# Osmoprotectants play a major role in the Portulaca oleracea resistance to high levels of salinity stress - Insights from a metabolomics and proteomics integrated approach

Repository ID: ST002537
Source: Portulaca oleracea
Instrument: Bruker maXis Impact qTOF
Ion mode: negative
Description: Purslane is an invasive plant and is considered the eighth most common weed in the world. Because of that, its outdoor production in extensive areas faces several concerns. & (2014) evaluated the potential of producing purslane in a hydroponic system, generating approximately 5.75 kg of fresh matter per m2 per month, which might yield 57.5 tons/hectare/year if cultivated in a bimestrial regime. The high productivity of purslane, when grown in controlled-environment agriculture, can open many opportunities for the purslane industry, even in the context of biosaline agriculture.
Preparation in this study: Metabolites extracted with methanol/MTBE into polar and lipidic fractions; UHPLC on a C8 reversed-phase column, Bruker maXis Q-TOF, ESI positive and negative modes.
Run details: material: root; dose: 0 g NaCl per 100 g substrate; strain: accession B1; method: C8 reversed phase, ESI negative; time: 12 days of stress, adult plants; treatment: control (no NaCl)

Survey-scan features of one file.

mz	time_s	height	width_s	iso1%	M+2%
273.0	45	3.6e4	4	24	28
303.9	45	1.5e3	4	-	-
417.9	45	8.1e2	2	-	-
730.9	45	6.4e2	2	-	-
386.9	45	1.1e4	3	37	-
159.0	45	9.6e3	4	-	-
500.9	45	7.8e3	3	-	-
502.9	45	5.8e3	3	44	24
501.9	45	4.8e3	3	-	-
388.9	45	4.5e3	4	33	-
131.0	45	2.8e3	4	-	-
614.9	45	2.1e3	2	-	-
616.9	45	2.0e3	3	50	-
615.9	45	1.5e3	3	-	-
116.0	45	1.2e3	2	-	-
115.0	45	6.3e3	4	-	-
117.0	45	1.3e3	3	-	-
531.9	46	6.7e2	2	-	-
160.0	46	1.4e3	4	-	-
304.9	47	7.6e2	3	-	-
235.9	48	1.2e3	5	-	-
410.9	49	8.3e2	2	-	-
113.0	50	9.6e3	3	-	-
264.9	50	2.5e3	3	-	-
348.9	50	2.2e3	3	-	-
366.9	50	1.2e3	3	-	-
129.0	50	1.7e4	3	-	-
296.9	50	7.3e3	3	-	-
280.9	50	6.6e3	3	-	-
448.8	50	3.4e3	3	-	-
196.9	50	3.0e3	2	-	-
432.9	50	1.9e3	3	-	-
212.9	50	1.8e3	4	-	-
516.8	50	1.8e3	3	-	-
382.8	50	1.6e3	4	-	-
616.8	50	1.5e3	3	-	-
700.7	50	1.0e3	2	-	-
600.8	50	9.9e2	2	-	-
364.9	51	6.9e3	3	-	-
532.8	51	3.0e3	3	-	-
464.8	51	2.7e3	3	-	-
548.8	51	1.8e3	3	-	-
632.7	51	1.1e3	2	-	-
534.8	51	1.0e3	2	-	-
784.7	51	8.5e2	2	-	-
282.9	51	7.6e2	2	-	-
380.8	51	5.4e3	3	-	-
298.9	51	1.3e3	4	-	-
131.0	51	1.1e3	3	-	-
466.8	51	1.1e3	3	-	-
618.8	51	6.9e2	2	-	-
450.8	51	1.1e3	3	-	-
207.0	52	1.6e3	5	-	-
205.0	53	7.6e2	3	-	-
225.1	55	2.3e3	2	-	-
179.1	55	1.4e3	2	-	-
341.1	55	1.8e3	3	-	-
132.0	55	1.1e3	2	-	-
202.9	56	1.3e3	11	-	-
439.1	56	1.1e3	2	-	-
330.9	56	6.2e2	2	-	-
333.1	56	9.5e3	3	10	-
194.9	57	5.6e3	5	-	-
259.0	57	2.5e3	4	-	-
357.0	57	6.9e2	2	-	-
79.0	57	4.1e4	3	-	-
292.9	57	5.3e3	2	-	-
390.9	57	2.4e3	2	-	-
308.9	57	1.0e3	2	-	-
176.9	57	2.3e3	2	-	-
488.9	57	9.6e2	1	-	-
431.0	58	7.4e2	2	-	-
187.0	59	4.6e3	4	-	-
99.0	59	1.9e3	5	-	-
97.0	60	5.2e4	6	-	-
195.1	60	1.9e3	4	-	-
89.0	60	6.5e4	3	2	-
187.9	60	2.2e3	5	-	-
376.8	60	9.6e2	3	-	-
80.0	60	7.9e2	3	-	-
87.9	61	6.4e3	3	-	-
209.0	61	1.2e3	5	-	-
133.0	61	7.7e2	2	-	-
231.9	61	3.8e3	3	20	-
277.0	61	8.7e2	3	-	-
119.9	61	7.4e2	2	-	-
466.8	62	7.5e2	3	-	-
371.1	62	1.1e3	3	-	-
245.0	62	2.3e3	3	-	-
237.1	63	7.6e2	2	-	-
223.0	64	1.0e3	3	-	-
267.1	70	5.7e3	2	-	-
179.1	71	1.3e4	2	6	-
484.0	71	1.3e3	13	-	-
565.0	71	8.3e2	2	-	-
521.2	72	3.2e3	2	-	-
773.2	72	1.0e3	2	-	-
341.1	72	2.5e5	3	9	2
431.1	72	2.0e4	4	-	-
433.1	72	8.0e2	4	-	-
387.1	72	7.4e4	3	11	2
683.2	72	6.3e4	2	20	5
729.2	72	5.5e3	2	21	-
439.1	72	3.7e3	5	-	-
432.1	73	2.5e3	3	-	-
781.2	74	7.8e2	3	-	-
377.1	77	1.4e3	12	-	-
113.0	77	8.7e2	8	-	-
683.2	81	7.8e3	4	-	-
729.2	81	8.8e2	4	-	-
475.1	84	7.6e2	2	-	-
289.0	87	1.1e3	4	-	-
89.0	87	8.1e2	5	-	-
133.0	88	1.9e4	6	5	-
115.0	88	6.5e3	5	-	-
191.0	92	1.1e3	6	-	-
341.1	94	8.1e2	8	-	-
281.1	97	1.2e3	7	-	-
549.2	103	1.1e3	4	-	-
89.0	111	5.0e2	2	-	-
97.0	154	7.5e2	4	-	-
405.0	154	1.3e3	7	-	-
191.0	155	1.5e4	8	7	-
111.0	155	3.6e3	7	-	-
87.0	155	1.3e3	6	-	-
173.0	155	9.5e2	4	-	-
429.0	163	6.4e2	5	-	-
203.0	167	1.4e4	7	9	-
407.0	167	6.6e2	3	-	-
460.0	167	8.2e2	5	-	-
225.0	167	7.6e2	10	-	-
97.0	168	6.8e2	7	-	-
97.0	187	7.0e2	34	-	-
166.1	218	8.8e2	10	-	-
113.0	250	7.5e2	8	-	-
113.0	274	5.7e2	10	-	-
113.0	320	8.1e2	69	-	-
405.1	355	6.6e2	3	-	-
113.0	358	7.1e2	22	-	-
411.0	370	6.2e2	3	-	-
314.1	376	1.1e3	12	-	-
425.0	381	1.6e3	3	-	-
197.0	383	8.5e2	3	-	-
439.1	388	1.3e3	4	-	-
153.1	389	4.3e3	4	-	-
113.0	390	8.0e2	22	-	-
315.1	393	6.4e4	4	13	2
383.1	393	1.6e3	8	-	-
631.2	393	4.1e3	3	25	-
351.1	393	2.8e3	4	-	-
353.1	393	1.1e3	4	-	-
653.2	394	1.2e3	3	-	-
313.1	394	6.8e2	3	-	-
209.0	395	8.9e2	14	-	-
113.0	402	8.6e2	2	-	-
153.1	403	2.0e3	6	-	-
123.0	403	7.4e2	3	-	-
298.1	403	2.2e3	4	-	-
480.2	408	7.0e2	3	-	-
409.1	410	1.2e3	3	-	-
153.1	413	1.9e3	3	-	-
313.1	414	1.0e3	6	-	-
203.1	417	1.6e3	4	-	-
409.2	421	7.6e2	3	-	-
284.1	422	1.1e4	4	17	-
345.1	422	6.9e2	2	-	-
270.1	423	1.2e3	4	-	-
355.1	433	1.2e3	3	-	-
312.1	435	7.6e2	3	-	-
407.1	446	1.1e3	5	-	-
268.1	447	6.6e2	2	-	-
416.1	453	1.7e3	5	-	-
207.1	454	1.8e4	4	10	4
348.1	454	1.1e4	3	17	6
304.1	454	4.5e3	4	16	-
697.2	454	6.9e2	2	-	-
149.0	456	1.0e3	3	-	-
121.0	469	1.0e3	16	-	-
165.0	471	1.6e3	11	-	-
431.2	475	1.2e3	4	-	-
423.1	484	8.1e2	3	-	-
371.1	502	1.0e3	3	-	-
206.1	520	2.8e3	4	-	-
521.2	536	2.4e3	4	27	-
147.0	555	1.8e3	5	-	-
178.1	556	3.1e3	6	-	-
194.0	556	9.0e2	6	-	-
162.1	556	8.7e3	5	10	-
210.0	557	8.4e2	6	-	-
175.0	559	5.5e2	3	-	-
359.1	573	6.3e2	2	-	-
187.1	578	1.1e3	5	-	-
175.0	614	5.8e2	4	-	-
175.0	630	6.4e2	8	-	-
241.1	630	3.7e3	4	-	-
263.1	630	7.3e2	3	-	-
235.9	634	6.0e2	5	-	-
338.1	639	5.7e2	2	-	-
337.1	640	2.8e3	5	-	-
323.1	640	2.5e3	4	-	-
